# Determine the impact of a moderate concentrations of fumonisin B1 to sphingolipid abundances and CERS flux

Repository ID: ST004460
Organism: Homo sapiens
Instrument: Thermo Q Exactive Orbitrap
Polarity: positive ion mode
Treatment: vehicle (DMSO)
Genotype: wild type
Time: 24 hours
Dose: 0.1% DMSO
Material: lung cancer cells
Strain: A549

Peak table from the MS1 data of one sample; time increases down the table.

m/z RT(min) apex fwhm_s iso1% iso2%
637.409 7.71 1.7e5 5 28 -
378.207 7.72 7.5e5 5 30 4
642.364 7.72 2.4e5 5 32 -
628.500 7.72 1.9e5 6 30 -
507.272 7.72 3.1e5 4 34 -
545.362 7.73 1.3e6 6 27 4
567.343 7.73 2.8e5 5 29 -
480.345 7.73 2.2e5 7 27 -
301.212 7.74 1.2e6 6 15 2
482.361 7.74 3.3e5 6 27 -
514.382 7.74 3.1e5 5 - -
557.452 7.74 2.7e5 5 37 -
553.343 7.74 2.2e5 5 - -
532.338 7.74 2.0e5 4 33 -
536.363 7.74 1.9e5 4 - -
510.356 7.75 4.1e5 5 28 -
504.343 7.75 2.3e5 4 24 -
477.392 7.77 2.9e5 5 26 -
330.337 7.78 2.5e5 5 22 -
584.474 7.79 2.6e5 6 32 -
517.304 7.82 2.1e5 6 22 -
532.367 7.83 1.3e6 5 26 4
495.322 7.83 7.7e5 5 20 3
438.298 7.83 7.0e5 5 21 6
472.334 7.83 1.9e5 5 - -
549.393 7.83 1.6e5 5 27 -
554.348 7.84 3.4e5 5 28 -
514.356 7.84 3.0e5 4 29 -
346.217 7.85 5.3e5 5 27 -
351.326 7.86 2.4e5 6 21 -
271.206 7.87 9.4e5 9 20 -
540.448 7.87 3.1e5 5 26 -
272.259 7.88 3.9e5 5 17 -
255.232 7.88 3.9e5 6 16 -
554.177 7.92 5.9e5 5 36 23
371.102 7.92 1.8e5 6 19 16
305.248 7.93 1.9e5 8 20 -
335.222 7.93 3.2e5 6 20 -
358.278 7.94 4.6e5 5 20 4
285.243 7.94 2.0e5 5 20 -
496.422 7.96 3.7e5 6 22 -
390.314 7.96 2.2e5 6 21 31
353.342 7.97 1.3e6 6 24 3
370.368 7.97 6.7e5 5 22 3
297.279 7.99 5.9e5 5 18 -
313.274 8.00 3.6e5 16 19 -
428.374 8.01 2.3e5 7 19 -
524.373 8.02 1.6e6 6 29 -
637.308 8.02 1.2e6 3 36 6
654.334 8.02 4.5e5 4 30 6
546.355 8.02 4.2e5 3 23 -
515.389 8.02 3.6e5 7 - -
430.390 8.02 3.3e5 5 21 -
464.315 8.02 3.2e5 4 28 -
730.570 8.02 2.3e5 3 31 -
533.420 8.02 1.5e5 6 - -
452.396 8.05 5.0e5 5 25 -
435.369 8.06 2.0e5 5 20 -
686.543 8.07 3.2e5 5 38 -
684.398 8.07 2.4e5 14 - -
421.369 8.08 2.5e5 8 27 -
427.390 8.12 2.4e5 5 22 -
642.516 8.15 4.4e5 5 32 -
486.321 8.15 3.0e5 5 27 -
408.369 8.15 5.4e5 5 20 -
391.342 8.15 2.6e5 5 29 16
413.324 8.15 2.0e5 5 20 -
562.328 8.17 6.8e5 5 31 7
487.280 8.17 6.6e5 5 26 -
354.337 8.18 1.2e6 5 19 -
376.319 8.18 1.1e6 5 26 -
336.326 8.18 7.5e5 5 24 -
604.312 8.18 4.8e5 6 32 38
405.373 8.18 3.8e5 8 28 -
440.410 8.18 3.5e5 7 32 -
506.361 8.18 3.2e5 5 29 -
920.690 8.18 2.0e5 5 55 -
445.366 8.18 1.9e5 10 37 -
631.331 8.18 1.8e5 5 33 -
423.384 8.19 5.6e5 8 29 -
490.460 8.22 2.3e5 6 30 -
598.490 8.22 4.2e5 5 33 -
876.664 8.22 2.4e5 5 47 -
536.318 8.24 4.3e5 5 27 -
482.325 8.25 1.3e6 5 28 -
484.332 8.25 5.1e5 5 22 -
504.307 8.25 4.0e5 5 29 -
526.289 8.25 2.4e5 5 25 -
506.314 8.25 1.7e5 5 - -
447.382 8.26 1.2e6 5 28 3
442.426 8.26 3.2e5 5 29 -
341.305 8.26 2.2e5 6 21 -
425.400 8.27 5.0e5 5 25 -
680.451 8.27 3.0e5 5 39 -
347.316 8.27 2.8e5 5 22 -
407.389 8.27 2.5e5 6 33 -
364.343 8.28 4.5e5 5 21 -
369.298 8.28 1.9e5 5 23 -
461.397 8.29 2.7e5 6 30 -
353.267 8.29 1.2e6 5 19 -
331.285 8.29 7.8e5 5 19 -
313.274 8.29 5.7e5 6 19 -
348.311 8.29 2.9e5 5 18 -
832.638 8.30 2.2e5 5 44 -
586.315 8.31 3.4e5 4 28 -
554.464 8.32 3.7e5 5 30 -
550.388 8.34 8.6e5 6 34 5
436.356 8.34 1.8e5 5 - -
572.370 8.34 1.6e5 6 26 -
311.295 8.35 3.4e5 9 21 -
788.611 8.35 2.3e5 5 43 -
543.419 8.40 9.6e5 5 30 4
303.290 8.40 4.4e5 4 18 -
327.290 8.40 2.6e5 12 23 -
320.316 8.40 2.6e5 4 16 -
565.401 8.40 2.0e5 5 27 -
510.438 8.41 3.1e5 5 25 -
325.272 8.41 2.3e5 5 16 -
744.585 8.42 2.3e5 5 45 -
495.442 8.44 1.6e5 7 36 -
538.388 8.45 2.3e5 6 30 -
501.372 8.48 3.8e5 5 27 -
360.353 8.48 2.0e5 5 23 -
700.559 8.50 2.4e5 5 31 -
466.411 8.51 2.0e5 5 23 -
379.283 8.51 1.5e5 5 23 -
508.377 8.56 6.9e5 6 26 -
459.267 8.56 6.6e5 5 24 -
403.204 8.56 1.5e5 5 21 -
651.382 8.58 3.4e5 5 40 10
542.413 8.60 5.8e5 5 - -
503.408 8.60 5.3e5 6 34 -
656.532 8.60 2.8e5 5 33 -
481.426 8.60 2.4e5 8 39 -
538.388 8.61 6.8e5 5 24 -
623.359 8.61 4.1e5 4 27 30
498.452 8.61 3.0e5 8 - -
371.163 8.61 2.0e5 77 - -
439.319 8.61 1.8e5 5 - -
506.327 8.62 6.4e5 4 27 -
581.375 8.62 4.8e5 4 26 -
635.497 8.62 4.8e5 5 38 -
560.369 8.62 4.7e5 4 29 -
510.393 8.62 4.1e5 6 37 -
530.359 8.62 2.8e5 4 32 -
383.284 8.62 1.9e5 6 - -
440.322 8.62 1.6e5 12 - -
357.147 8.62 1.5e5 61 - -
532.375 8.63 4.1e5 4 28 -
517.423 8.63 3.7e5 5 29 -
564.395 8.63 3.7e5 5 - -
613.515 8.63 3.7e5 4 50 -
497.382 8.63 1.7e5 5 - -
475.413 8.63 1.7e5 10 - -
422.384 8.63 1.6e5 5 - -
561.450 8.63 1.6e5 7 - -
519.439 8.63 2.0e6 4 29 4
307.261 8.63 3.8e5 4 18 -
505.424 8.63 2.0e5 6 - -
629.479 8.63 1.9e5 4 - -
421.329 8.63 1.6e5 6 - -
591.533 8.63 1.5e5 4 - -
369.352 8.65 1.3e6 5 26 -
393.298 8.65 2.3e5 6 - -
447.381 8.65 2.2e5 7 - -
545.336 8.66 1.3e6 5 22 -
628.195 8.66 1.1e6 4 42 24
533.455 8.66 6.6e5 4 32 -
575.465 8.66 6.5e5 5 40 -
511.284 8.66 3.9e5 5 30 -
407.314 8.66 3.8e5 4 23 -
488.312 8.66 3.3e5 5 25 -
480.311 8.66 3.3e5 4 28 -
355.070 8.66 3.3e5 5 22 -
308.143 8.66 2.9e5 4 - -
457.193 8.66 2.7e5 4 31 -
612.505 8.66 2.4e5 4 - -
483.361 8.66 1.9e5 4 26 -
463.376 8.66 1.8e5 11 - -
589.481 8.66 1.7e5 6 46 -
539.328 8.66 1.7e5 4 - -
551.393 8.66 1.6e5 4 - -
561.310 8.66 1.6e5 4 - -
436.264 8.67 2.3e5 5 37 -
466.330 8.68 8.6e5 5 27 8
360.352 8.68 5.0e5 5 22 -
500.366 8.68 1.9e5 5 - -
510.294 8.69 1.9e5 5 - -
593.443 8.71 1.5e5 6 62 -
439.358 8.74 2.6e5 5 40 -
408.309 8.75 5.2e5 5 24 -
463.415 8.76 2.2e5 7 38 -
571.430 8.76 1.7e5 4 54 -
568.480 8.76 2.0e5 5 30 -
682.548 8.76 1.6e5 5 34 -
363.253 8.79 3.8e5 10 23 -
549.417 8.80 1.5e5 5 57 -
358.368 8.81 6.8e5 6 23 -
393.373 8.87 1.8e5 7 - -
473.282 8.88 1.7e6 5 30 5
417.219 8.88 2.9e5 5 24 -
490.309 8.90 2.3e5 5 33 -
313.274 8.90 1.8e5 6 19 -
340.394 8.90 1.5e5 18 - -
992.748 8.93 1.5e5 6 64 20
395.389 8.95 1.3e6 5 27 4
412.415 8.95 6.3e5 5 27 -
417.371 8.96 2.9e5 5 24 -
408.309 8.98 3.1e5 5 24 -
948.721 8.99 2.1e5 5 55 18
327.290 8.99 1.6e5 6 19 -
306.277 9.01 1.5e5 5 17 -
463.415 9.02 2.2e5 8 32 -
474.314 9.03 2.0e5 4 27 -
552.403 9.04 6.5e5 5 32 5
379.319 9.05 2.6e5 5 19 -
355.321 9.05 2.3e5 4 22 -
904.695 9.06 2.8e5 5 53 18
313.274 9.06 2.4e5 6 20 -
357.300 9.08 2.5e5 6 23 -
379.282 9.08 2.3e5 5 21 -
374.327 9.09 1.6e5 5 - -
482.457 9.12 3.0e5 8 29 -
465.431 9.13 4.8e5 8 29 -
860.668 9.13 3.9e5 5 46 15
447.420 9.13 3.2e5 8 32 -
489.428 9.17 1.4e6 5 31 4
484.473 9.17 4.1e5 5 30 -
467.446 9.17 4.0e5 5 30 -
503.444 9.17 3.3e5 6 32 -
487.413 9.17 2.2e5 9 31 -
449.436 9.17 1.8e5 6 34 -
381.298 9.18 1.2e6 5 22 -
341.305 9.18 5.2e5 5 18 -
310.311 9.18 1.0e6 5 21 -
359.316 9.18 6.2e5 5 22 -
376.342 9.18 3.5e5 5 22 -
332.292 9.19 2.4e5 5 20 -
816.642 9.20 4.3e5 5 43 11
657.236 9.21 3.7e5 5 23 -
905.479 9.21 2.2e5 4 91 -
927.461 9.22 1.8e5 5 123 -
421.329 9.25 2.6e5 5 23 -
327.289 9.25 2.0e5 5 24 -
399.347 9.25 1.6e5 6 23 -
416.374 9.25 1.5e5 7 - -
772.615 9.28 4.3e5 5 41 10
312.326 9.30 5.1e5 5 20 -
559.470 9.30 1.9e5 8 - -
356.316 9.31 1.5e5 5 26 -
702.214 9.34 8.1e5 4 56 37
728.589 9.36 4.7e5 5 40 8
423.324 9.39 3.3e5 4 27 -
342.337 9.41 2.4e5 5 23 -
325.310 9.41 1.9e5 6 24 -
313.321 9.42 8.2e5 5 17 -
684.563 9.43 4.4e5 5 38 9
393.298 9.43 1.8e5 5 21 -
311.294 9.44 4.2e5 6 19 -
536.408 9.44 2.0e5 6 33 -
561.486 9.45 2.5e5 7 37 -
336.326 9.47 5.2e5 4 19 -
538.424 9.48 3.7e5 5 - -
540.499 9.51 3.8e5 7 33 -
523.472 9.51 3.5e5 8 43 -
516.343 9.51 3.4e5 5 - -
360.326 9.51 3.2e5 4 - -
538.324 9.51 2.1e5 4 - -
1139.159 9.51 1.5e5 4 - -
494.361 9.52 1.1e6 5 30 -
704.531 9.52 2.3e5 5 - -
545.454 9.52 3.2e5 7 - -
822.579 9.52 1.5e5 10 - -
616.427 9.52 1.5e5 2 - -
617.512 9.53 2.3e5 18 - -
1371.810 9.53 2.0e5 3 - -
495.269 9.53 1.6e5 6 - -
477.467 9.53 1.6e5 7 - -
836.595 9.53 1.5e5 20 - -
819.517 9.54 1.2e6 4 52 -
436.342 9.54 6.8e5 5 - -
640.536 9.54 6.4e5 4 30 -
449.337 9.54 4.5e5 5 32 -
408.311 9.54 3.4e5 4 - -
663.454 9.54 3.1e5 5 - -
441.334 9.54 2.9e5 4 34 -
748.546 9.54 2.4e5 13 - -
792.568 9.54 2.1e5 6 - -
1354.784 9.54 1.9e5 5 - -
577.519 9.54 1.6e5 7 - -
575.502 9.55 2.4e5 7 - -
383.331 9.55 2.3e5 6 - -
734.526 9.55 1.6e5 5 - -
358.331 9.56 3.0e5 5 - -
923.502 9.56 2.2e5 4 - -
397.147 9.56 2.1e5 6 - -
1189.706 9.56 1.7e5 5 - -
422.326 9.56 1.7e5 6 - -
660.490 9.56 1.7e5 7 - -
760.585 9.56 1.6e5 9 - -
538.444 9.57 3.8e5 5 - -
901.520 9.57 2.4e5 5 74 -
437.346 9.57 1.8e5 6 - -
549.488 9.57 1.6e5 8 - -
666.619 9.58 1.8e5 9 - -
664.458 9.58 1.6e5 6 - -
371.316 9.60 1.7e6 5 20 -
388.342 9.60 3.7e5 6 26 -
783.575 9.60 2.3e5 3 - -
710.455 9.60 1.8e5 3 43 -
693.429 9.60 1.6e5 4 - -
393.297 9.61 2.6e5 5 - -
596.510 9.62 3.2e5 5 41 -
730.547 9.64 4.0e5 5 40 17
752.529 9.64 2.2e5 6 42 -
505.462 9.65 2.3e5 8 35 -
360.290 9.67 2.2e5 4 24 -
1153.175 9.68 1.7e5 5 36 -
415.357 9.68 1.5e5 8 - -
320.292 9.69 4.9e5 5 21 -
609.630 9.70 3.9e5 3 41 -
387.362 9.70 2.5e5 5 25 -
358.368 9.70 2.1e5 5 - -
623.645 9.71 1.2e6 4 41 8
334.308 9.71 1.1e6 5 21 -
645.628 9.71 1.8e5 4 42 -
407.350 9.72 1.9e5 4 31 -
401.341 9.72 1.6e5 5 - -
552.484 9.73 2.9e5 5 29 -
336.290 9.76 2.7e5 5 26 -
319.263 9.76 2.2e5 4 24 -
368.425 9.79 9.9e5 20 25 -
776.298 9.81 1.2e6 7 29 5
798.280 9.81 7.5e5 6 29 -
435.420 9.83 2.1e5 7 31 -
508.458 9.84 1.7e5 5 37 -
540.327 9.86 6.9e5 7 40 10
759.931 9.86 1.7e5 4 63 -
571.397 9.86 2.1e5 5 - -
545.282 9.87 8.9e5 7 36 10
369.352 9.87 2.2e5 27 33 -
350.342 9.87 1.8e5 5 - -
814.274 9.87 1.6e5 6 - -
437.435 9.88 1.5e6 5 28 4
459.417 9.88 2.7e5 5 27 -
792.292 9.88 2.4e5 5 21 -
454.462 9.89 7.9e5 5 27 -
766.544 9.89 4.2e5 5 - -
749.544 9.90 4.0e5 6 40 15
533.492 9.90 1.5e5 9 - -
681.428 9.92 2.8e5 4 46 -
705.414 9.92 2.2e5 5 65 -
716.405 9.92 2.0e5 4 45 -
698.455 9.92 2.0e5 4 53 -
1382.884 9.93 5.4e5 5 69 26
505.462 9.93 2.6e5 6 33 -
790.313 9.93 2.1e5 8 - -
1365.858 9.93 6.0e5 5 63 30
1387.839 9.93 5.1e5 5 74 27
810.528 9.93 1.6e5 10 - -
547.472 9.94 1.8e5 13 47 -
774.565 9.94 1.8e5 8 - -
700.886 9.95 1.2e6 5 69 -
776.233 9.95 9.8e5 4 70 51
680.889 9.95 3.4e5 4 58 -
460.415 9.95 3.1e5 5 30 -
414.358 9.95 2.3e5 6 - -
425.378 9.95 2.0e5 5 34 -
815.484 9.95 1.9e5 14 - -
678.904 9.96 2.6e5 5 56 -
606.449 9.96 2.4e5 8 - -
1394.756 9.96 1.8e5 4 82 -
355.070 9.96 1.6e5 9 - -
711.877 9.97 7.9e5 5 63 -
689.895 9.97 2.6e5 5 46 -
1400.766 9.97 2.3e5 6 91 48
772.302 9.98 2.8e5 8 - -
647.512 9.99 3.5e5 5 46 -
619.529 9.99 1.6e5 5 - -
507.477 10.00 6.6e5 7 41 -
796.263 10.00 5.0e5 10 42 -
524.504 10.00 4.9e5 6 - -
376.297 10.00 4.4e5 5 - -
303.304 10.00 3.6e5 5 - -
1066.543 10.00 2.9e5 4 - -
1169.716 10.00 2.0e5 5 71 -
383.400 10.00 1.9e5 4 - -
612.164 10.00 1.7e5 5 - -
766.544 10.00 4.7e5 6 - -
1006.662 10.00 2.7e5 4 40 -
355.368 10.00 2.7e5 5 - -
788.526 10.00 2.4e5 3 - -
491.482 10.00 2.0e5 5 - -
1197.686 10.00 1.9e5 4 68 -
425.339 10.00 1.7e5 5 - -
1135.710 10.00 1.7e5 7 - -
542.478 10.00 1.5e5 6 - -
531.475 10.01 1.5e6 4 32 -
744.562 10.01 1.2e6 5 47 13
911.482 10.01 1.1e6 10 - -
